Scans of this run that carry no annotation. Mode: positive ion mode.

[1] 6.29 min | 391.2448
(391.2445,100), (389.1253,44), (359.0743,19), (356.0868,16), (360.0801,14), (115.0751,10), (330.0324,7), (165.0898,6)
(215.0210,5), (289.1256,5), (317.0021,5), (168.0237,5), (108.0898,5), (280.1547,5)

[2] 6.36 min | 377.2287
(377.2306,100), (364.7274,6), (203.0287,6), (375.2373,5), (158.0595,5), (238.0862,5), (337.0035,5), (201.1448,4)
(307.1492,4), (268.9593,4), (97.0652,4), (324.0917,4), (375.0883,4), (304.0315,4)

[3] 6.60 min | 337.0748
(337.0758,100), (107.0868,9), (272.0865,6), (269.9117,6), (335.2561,5), (228.0462,4), (251.1280,3), (299.0721,3)
(301.1460,3)

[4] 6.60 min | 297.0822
(281.0522,100), (283.0278,99), (266.9968,60), (203.0020,51), (227.0236,51), (177.0165,42), (229.0266,36), (204.0288,32)
(143.0861,28), (263.1917,28), (84.9595,27), (133.0981,27), (163.0300,26), (173.0960,26)

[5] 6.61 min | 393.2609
(393.2606,100), (267.0903,11), (285.1020,11), (337.9146,8), (331.0769,7), (225.0001,6), (240.9324,5), (373.0308,5)
(192.0427,4), (354.1661,4), (337.0761,4), (391.1245,3), (259.2012,3)

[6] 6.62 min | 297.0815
(283.0329,100), (225.0441,62), (287.9751,59), (249.9923,50), (251.1599,50), (266.9995,46), (202.9974,43), (266.0102,43)
(295.2144,43), (164.0021,41), (267.7917,41), (279.2308,41), (125.0304,39), (295.1558,39)

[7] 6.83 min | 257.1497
(257.1508,100), (253.0012,17), (174.1050,16), (237.0208,15), (145.0798,12), (241.2152,12), (236.0836,12), (234.0171,11)
(191.0448,11), (231.0211,11), (177.0608,10), (217.9997,10), (250.9703,10), (105.0716,9)

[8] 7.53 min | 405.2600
(405.2647,100), (345.2094,7), (387.2735,6), (235.1703,6), (373.0914,5), (384.1205,5), (327.2355,5), (381.3677,4)
(376.0134,4), (346.0315,4), (249.9801,4), (339.1981,4), (131.0895,3), (216.0301,3)

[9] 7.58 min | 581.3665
(581.3741,100), (375.9151,9), (334.8630,8), (528.3199,8), (536.0701,7), (254.9774,7), (309.1882,6), (355.1058,6)
(440.9272,6), (348.0077,6), (242.9661,5), (155.0608,5), (270.9930,5), (396.7950,5)

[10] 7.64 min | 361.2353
(361.2359,100), (359.2188,3), (328.1148,2), (342.7520,2), (263.1717,1), (179.0684,1), (194.9851,1), (311.8675,1)
(341.0269,1), (155.1097,1), (258.9259,1), (288.0297,1), (305.2531,1), (349.1737,1)

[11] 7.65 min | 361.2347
(361.2360,100), (320.2538,5), (359.2143,4), (352.9954,4), (276.9013,4), (217.1479,3), (353.0362,3), (342.1729,3)
(359.1040,3), (190.9674,3), (223.1287,3), (299.0257,3), (321.2643,3), (341.2474,3)

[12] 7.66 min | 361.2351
(361.2348,100), (339.2113,4), (99.0814,3), (159.1109,3), (207.1140,3), (216.1244,3), (307.0431,3), (134.1053,3)
(140.0007,3), (152.9520,3), (169.0093,3), (341.2551,3), (232.1318,3), (286.0974,3)

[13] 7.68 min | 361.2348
(361.2337,100), (344.1042,10), (298.0938,9), (242.1057,8), (308.9770,8), (213.9290,8), (217.0653,7), (327.0240,6)
(110.0363,6), (223.1315,4)

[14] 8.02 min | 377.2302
(377.2350,100), (291.1569,24), (249.1525,20), (189.0909,15), (249.1024,9), (275.1571,9), (205.0939,8), (221.1532,8)
(212.9364,7), (223.1305,7), (235.1239,7), (245.1550,7), (349.9609,7), (358.2337,7)

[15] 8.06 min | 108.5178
(98.5130,100), (106.5208,10), (97.0365,5)

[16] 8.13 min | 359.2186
(359.2194,100), (313.9982,6), (317.2127,6), (165.0047,6), (350.2371,6), (331.0336,6), (312.1088,5), (338.2462,5)
(108.0537,5), (123.1181,4), (275.0019,4), (341.0511,4), (348.1012,4), (328.0280,4)

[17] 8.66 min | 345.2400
(345.2393,100), (125.0350,10), (325.0914,10), (152.9854,9), (143.9930,9), (320.8240,8), (261.8929,7), (306.9276,7)

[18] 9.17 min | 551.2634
(551.2693,100), (549.2518,89), (522.2592,15), (464.2181,10), (421.2413,10), (447.2171,10), (521.2548,10), (405.2118,10)
(391.1866,9), (433.2138,8), (534.2669,8), (420.2389,7), (434.1976,7), (419.1858,7)

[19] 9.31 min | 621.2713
(621.2745,100), (547.2401,18), (593.2814,13), (519.2365,12), (475.2148,10), (460.2331,10), (549.2505,9), (431.1846,8)
(446.2133,8), (520.2515,8), (447.2180,7), (459.2042,7), (521.2580,7), (433.2057,6)

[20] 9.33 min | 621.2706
(621.2720,100), (547.2355,7), (550.2522,6), (475.2092,5), (433.2008,5), (521.2617,4), (447.2101,4), (593.2808,4)
(549.2527,4), (474.2041,3), (419.1883,3), (519.2422,3), (461.1917,3), (503.2452,3)

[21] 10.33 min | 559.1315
(559.1326,100), (373.1060,5), (223.0624,2), (371.0959,2), (372.1013,1), (287.0070,1), (227.0394,1), (301.0603,1)
(557.2457,1), (374.0864,1), (300.0653,1), (319.8354,1), (387.9389,1), (401.0405,1)

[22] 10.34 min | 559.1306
(559.1320,100), (373.1028,2), (374.1074,2), (464.9502,1), (300.0633,1), (355.0665,1), (371.0982,1), (372.1049,1)
(225.0451,1), (233.0000,1), (223.0652,1), (234.9013,1), (349.7573,1), (509.9720,1)

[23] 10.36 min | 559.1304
(559.1323,100), (177.0546,4), (374.0977,3), (371.0952,3), (356.0672,2), (372.1044,2), (506.5405,2), (223.0649,2)
(427.8901,2), (246.2285,2), (224.1502,1), (247.9355,1), (299.0742,1), (474.8584,1)

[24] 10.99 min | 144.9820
(121.9672,100), (144.9828,85), (131.9615,18), (120.0088,6), (120.9798,5), (104.0409,4)

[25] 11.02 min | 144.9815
(121.9667,100), (144.9831,65), (131.9634,55), (135.9687,11), (123.9673,5)

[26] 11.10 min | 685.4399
(685.4364,100), (353.2846,22), (339.1487,4), (552.3436,4), (341.2438,3), (251.0435,2), (683.1553,2), (665.4454,2)
(217.0616,2), (354.2964,2), (535.6492,2), (666.9903,2), (351.1528,2), (598.3773,2)

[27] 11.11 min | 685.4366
(685.4361,100), (353.2791,12), (354.2930,7), (406.2580,3), (152.9647,2), (154.1193,2), (342.2214,2), (355.2995,2)
(251.0459,2), (598.4266,2), (328.0786,2), (341.2326,2), (599.2256,2), (665.4592,1)

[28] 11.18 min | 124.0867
(124.0865,100), (124.0228,14), (123.9636,13), (123.0920,8)

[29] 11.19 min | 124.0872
(124.0872,100), (107.0547,8)

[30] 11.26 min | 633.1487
(633.1490,100), (373.1059,5), (371.1091,4), (299.0770,3), (287.0046,2), (223.0616,2), (372.0989,2), (224.0701,2)
(227.0217,2), (299.1023,2), (446.1226,1), (624.6069,1), (226.0584,1), (357.0694,1)

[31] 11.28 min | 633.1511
(633.1507,100), (371.0970,3), (357.0674,2), (299.0839,2), (447.1067,2), (225.0673,2), (223.0639,2), (372.1010,2)
(300.0608,2), (356.0672,2), (448.1248,2), (374.1020,2), (355.0759,1), (373.1027,1)

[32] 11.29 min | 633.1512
(633.1494,100), (225.0426,3), (357.0712,3), (372.1031,3), (373.0985,2), (356.0641,2), (226.0469,2), (374.0963,2)
(227.0426,2), (447.1161,1), (225.0790,1), (285.0330,1), (619.5037,1), (223.0586,1)

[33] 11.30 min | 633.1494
(633.1498,100), (319.0444,3), (538.8981,3), (193.9829,3), (297.0698,3), (355.0332,3), (196.0692,3), (286.0075,3)
(379.8604,3), (374.0905,2), (547.9965,2), (553.7983,2), (594.6658,2), (226.0648,2)

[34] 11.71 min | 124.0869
(124.0872,100), (83.0633,6)

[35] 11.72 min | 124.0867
(124.0859,100), (123.0947,13), (123.9635,12), (124.0622,5), (124.0384,2)

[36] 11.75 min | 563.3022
(563.3011,100), (435.2516,13), (447.2263,8), (419.2251,8), (461.2258,8), (405.2084,8), (535.2762,7), (434.2418,6)
(433.2236,6), (536.3042,5), (535.3117,5), (507.2658,4), (406.2171,4), (560.3992,4)

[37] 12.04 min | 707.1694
(707.1710,100), (371.1018,6), (300.0612,5), (360.1866,3), (431.0880,3), (168.0406,3), (299.0594,3), (426.2978,3)
(432.0781,3), (646.9131,3), (225.0341,2), (477.8504,2), (80.9494,2), (451.0967,2)

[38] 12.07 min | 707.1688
(707.1686,100), (357.0721,6), (371.1120,4), (301.0572,4), (373.0944,4), (224.0599,3), (359.0348,3), (223.0653,3)
(225.0681,3), (299.0712,2), (438.7445,2), (356.0654,2), (149.0450,2), (300.0443,2)

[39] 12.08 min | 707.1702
(707.1696,100), (373.0857,8), (441.3026,4), (430.0899,3), (184.8939,3), (225.0623,3), (704.9846,3), (662.9295,3)
(232.0682,2), (569.3010,2), (226.0425,2), (591.1371,2), (291.2377,2), (542.8629,2)

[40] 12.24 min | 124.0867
(124.0865,100), (123.9664,24), (123.0932,11), (124.0311,10)

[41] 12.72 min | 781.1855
(781.1874,100), (372.1000,8), (371.0988,7), (373.0968,5), (736.0375,5), (341.1569,3), (355.0688,3), (359.0160,3)
(374.0953,3), (693.9973,3), (209.0105,3), (446.1176,3), (286.0018,3), (302.0349,3)

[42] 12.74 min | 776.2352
(299.0599,100), (355.0671,100), (371.1042,79), (285.0067,65), (445.1213,62), (359.0289,48), (361.0303,45), (223.0720,40)
(266.9958,38), (226.0444,35), (149.0440,33), (225.0417,31), (167.0567,27), (446.1251,25)

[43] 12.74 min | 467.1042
(467.1036,100), (282.8472,17), (360.0285,11), (158.0373,9), (431.0938,9), (297.8905,8), (385.8182,8), (230.8922,8)
(465.2096,8), (244.8843,8), (420.0359,7), (162.9035,6), (247.7464,6), (445.2924,6)

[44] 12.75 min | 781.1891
(781.1838,100), (225.0458,8), (693.9908,8), (299.0597,6), (167.0576,5), (373.0988,5), (268.9836,5), (447.1279,4)
(223.0631,4), (355.0803,4), (431.0889,3), (357.0901,3), (361.0320,3), (698.4665,3)

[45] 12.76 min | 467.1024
(467.1039,100), (340.7768,9), (400.8206,9), (235.1261,8), (336.9879,8), (184.8846,7), (215.9978,7), (464.9804,7)
(284.8122,7), (299.0962,7), (324.8348,7), (425.0703,7), (320.8474,6), (295.8807,6)

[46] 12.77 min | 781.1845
(781.1882,100), (671.6426,12), (323.9608,11), (355.0692,10), (374.0823,10), (252.8949,10), (446.1206,10), (398.7294,9)
(431.0802,9), (248.9860,8), (317.8721,8), (283.0293,8), (147.0102,8), (362.0739,8)

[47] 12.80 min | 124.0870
(124.0866,100), (83.0604,1)

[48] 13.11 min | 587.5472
(587.5533,100), (80.9499,4), (132.9669,3), (169.1982,3), (344.0927,3), (568.4052,3), (391.2458,3), (173.9881,3)
(258.9122,3), (559.2557,2), (278.1434,2), (317.8866,2), (374.8879,2), (549.0062,2)

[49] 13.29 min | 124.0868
(124.0861,100), (123.9640,21), (123.0899,11), (124.0367,5), (122.9647,3), (123.0678,2)

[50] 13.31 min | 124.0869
(124.0876,100), (83.0607,7)

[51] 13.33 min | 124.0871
(124.0872,100), (123.9651,24), (124.0382,10), (123.0945,7), (123.0384,1), (123.9185,1)

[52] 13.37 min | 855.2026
(855.2033,100), (371.0988,17), (299.0611,15), (373.0991,12), (445.1187,12), (447.1168,11), (355.0681,10), (357.0624,10)
(223.0596,10), (372.1002,7), (446.1210,7), (301.0617,6), (285.0112,6), (226.0440,5)

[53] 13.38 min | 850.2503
(371.1023,100), (299.0612,92), (355.0674,73), (359.0335,43), (285.0099,42), (266.9974,30), (300.0610,28), (808.0093,26)
(356.0681,24), (286.0034,23), (225.0398,22), (360.0298,20), (191.0045,17), (268.0031,17)

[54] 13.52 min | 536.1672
(299.0632,100), (536.1648,46), (503.1078,43), (519.1441,41), (281.0510,30), (415.0316,20), (300.0669,19), (504.1128,18)
(167.0560,17), (344.9745,16), (520.1386,10), (417.0366,10), (239.0952,9), (225.0464,9)

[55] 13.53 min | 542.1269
(542.1246,100), (302.0518,11), (540.3297,9), (506.1184,8), (207.1674,8), (301.0623,8), (303.0932,8), (223.1313,7)
(299.0741,7), (344.9866,7), (244.2447,6), (419.0176,6), (251.9851,5), (525.2053,5)

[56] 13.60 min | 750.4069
(709.3811,100), (710.3853,39), (711.3799,31), (712.3780,21), (693.3541,13), (695.3461,8), (219.0927,6), (694.3597,5)
(696.3492,5), (521.2180,5), (333.0692,4), (331.1509,4), (271.0706,4), (713.3887,4)

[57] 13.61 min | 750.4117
(709.3823,100), (710.3864,47), (711.3852,42), (712.3836,15), (693.3473,10), (219.0944,6), (695.3527,6), (331.1471,6)
(694.3443,4), (269.0960,4), (713.3905,3)

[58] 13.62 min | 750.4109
(709.3826,100), (710.3853,50), (711.3832,43), (712.3846,16), (693.3522,9), (695.3503,5), (694.3577,3), (487.1823,3)

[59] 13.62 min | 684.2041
(684.2037,100), (285.0103,61), (429.0829,51), (359.0233,46), (167.0565,42), (149.0433,42), (418.9917,34), (355.0625,32)
(225.0422,30), (147.0663,29), (361.0213,29), (281.0497,26), (268.9765,23), (299.0587,23)

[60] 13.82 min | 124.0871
(124.0870,100), (83.0620,2)

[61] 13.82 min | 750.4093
(709.3823,100), (711.3815,60), (710.3882,55), (712.3875,17), (693.3544,13), (694.3659,6), (471.1512,4), (331.1392,4)
(489.1761,4), (299.0303,4), (655.3098,4), (710.2904,4), (631.4189,3), (487.1866,3)

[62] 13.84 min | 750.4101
(709.3852,100), (710.3840,43), (711.3853,38), (712.3802,24), (693.3496,18), (696.3557,10), (709.3162,9), (387.2166,8)
(694.3427,8), (712.4277,7), (255.0674,7), (487.1887,6), (505.1892,6), (331.1518,6)

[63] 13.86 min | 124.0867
(124.0867,100), (105.9519,1)

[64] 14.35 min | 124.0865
(124.0870,100), (123.9631,23), (123.0913,17), (124.0366,10), (122.9707,3)

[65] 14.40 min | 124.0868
(124.0870,100), (123.9647,31), (123.0900,15), (124.0350,11), (124.0577,2), (122.9723,2)

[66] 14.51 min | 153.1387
(153.1365,100), (135.0537,10)

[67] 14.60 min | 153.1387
(153.1398,100), (113.1029,5), (120.9607,5)

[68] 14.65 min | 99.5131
(97.0118,100), (88.0058,48), (93.9965,25), (98.0011,25), (92.9433,12)

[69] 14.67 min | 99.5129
(97.0102,100), (88.0046,35), (89.0025,27), (98.0085,18), (83.9420,9), (91.9395,8), (83.9263,6), (76.9325,5)
(84.9471,5), (92.9475,5), (94.0999,3)

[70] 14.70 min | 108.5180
(98.0155,100), (96.0114,95), (86.0056,45), (87.0045,39), (97.0282,37), (106.0313,37), (88.0235,33), (80.9318,14)

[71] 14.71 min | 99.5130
(97.0093,100), (87.0057,65), (88.0068,44), (98.0093,34), (97.0319,21), (91.9369,11), (79.9980,10)

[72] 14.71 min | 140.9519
(140.9512,100), (98.9762,17), (113.9659,15), (84.9617,11), (117.9388,11), (126.9701,11), (131.9752,10), (118.9429,10)
(132.9638,9), (135.9490,9), (90.9483,8), (118.9670,8), (121.9672,7), (97.9813,7)

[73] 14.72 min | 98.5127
(87.0055,100), (96.0104,57), (88.0050,14), (88.0236,11), (78.9995,10), (78.0000,8)

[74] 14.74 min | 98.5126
(87.0055,100), (96.0097,91), (97.0092,20), (88.0049,17), (95.0113,8), (87.0908,7), (77.9999,6), (90.9513,5)

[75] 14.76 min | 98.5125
(87.0048,100), (96.0096,78), (97.0098,26), (86.0092,6), (95.0128,6), (90.9481,5), (91.0065,4), (78.9993,4)
(74.9382,4)

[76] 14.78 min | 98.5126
(96.0097,100), (87.0048,56), (88.0202,8), (95.0124,8), (86.0079,6), (89.9637,4), (79.0167,4), (97.0112,4)

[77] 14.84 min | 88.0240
(77.0026,100), (78.0001,82), (86.0049,35)

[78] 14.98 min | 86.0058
(78.0007,100), (86.0072,21)

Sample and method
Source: Citrus sinensis
Mass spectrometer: maXis 4G
Run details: material: leaf; extract: ethanol (100%)
Data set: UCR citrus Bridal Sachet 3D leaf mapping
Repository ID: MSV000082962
